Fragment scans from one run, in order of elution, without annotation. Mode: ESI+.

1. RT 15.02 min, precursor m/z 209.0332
# Strong, > 15 %
162.9954; 84.9596
# Weak, ≤ 15 %
181.0033; 177.0111; 162.9593; 144.9845; 144.9487; 134.9935; 120.9811; 116.9858; 102.9701; 100.9581; 98.9864

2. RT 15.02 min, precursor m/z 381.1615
# Strong, > 15 %
381.1641; 367.1453; 349.1339; 287.1886; 261.1731; 243.1628
# Weak, ≤ 15 %
368.1468; 305.1995; 301.2046; 285.1711; 269.1794; 259.1580; 241.1478; 225.1539

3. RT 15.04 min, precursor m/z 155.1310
# Strong, > 15 %
141.0136; 113.0188; 108.9591; 106.9435; 60.0809
# Weak, ≤ 15 %
136.9539; 127.0345; 124.9542; 123.0036; 122.9748; 120.9595; 108.9899; 99.0033; 95.0083

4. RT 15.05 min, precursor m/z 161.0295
# Strong, > 15 %
129.0302; 127.0345; 115.0146
# Weak, ≤ 15 %
147.0407; 147.0148; 146.9741; 133.0248; 132.9588; 119.0173; 114.9489; 113.0189; 97.0039; 96.9376; 95.0080

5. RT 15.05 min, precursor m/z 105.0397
# Strong, > 15 %
88.0756; 70.0653
# Weak, ≤ 15 %
60.0446

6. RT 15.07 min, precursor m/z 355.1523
# Strong, > 15 %
355.1492; 323.1616; 142.9383
# Weak, ≤ 15 %
341.2203; 324.1607; 295.1198; 277.1101; 191.0006; 176.9845

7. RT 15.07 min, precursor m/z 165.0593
# Strong, > 15 %
152.9691; 138.0304; 121.0164; 120.0200; 119.0188; 106.9637; 104.9482; 102.0094; 91.9398; 84.9597; 70.9802
# Weak, ≤ 15 %
134.0355; 120.9805; 102.9702

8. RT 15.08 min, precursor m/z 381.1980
# Strong, > 15 %
371.1766; 367.1768; 353.1669; 335.1542; 323.1624; 287.1888; 56.9649
# Weak, ≤ 15 %
367.1353; 349.1100; 317.1520; 275.1579; 269.1800; 257.1422; 80.9479

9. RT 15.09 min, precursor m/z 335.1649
# Strong, > 15 %
275.1526; 257.1421
# Weak, ≤ 15 %
307.1777; 293.1621; 289.1686; 271.1576; 258.1456; 239.1314; 166.9538

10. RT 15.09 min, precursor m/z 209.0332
# Strong, > 15 %
162.9951; 84.9597
# Weak, ≤ 15 %
181.0042; 177.0103; 162.9590; 144.9843; 134.9978; 120.9808; 116.9858; 102.9701; 100.9584; 98.9866

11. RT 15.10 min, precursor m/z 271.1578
# Strong, > 15 %
257.1417
# Weak, ≤ 15 %
258.1418; 257.9016; 257.0932; 242.9756; 239.1312; 225.2211; 224.9668; 109.1016; 95.0857; 84.9600; 56.9649

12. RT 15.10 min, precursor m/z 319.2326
# Strong, > 15 %
319.2284; 291.2054; 291.1295; 277.1855; 273.1946; 273.1191; 259.1751
# Weak, ≤ 15 %
305.1515; 287.1358; 278.1876; 271.0967; 260.1768; 241.1648; 223.1550

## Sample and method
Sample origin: Mus musculus
MS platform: Q Exactive HF
Material: pancreatic islets
Study: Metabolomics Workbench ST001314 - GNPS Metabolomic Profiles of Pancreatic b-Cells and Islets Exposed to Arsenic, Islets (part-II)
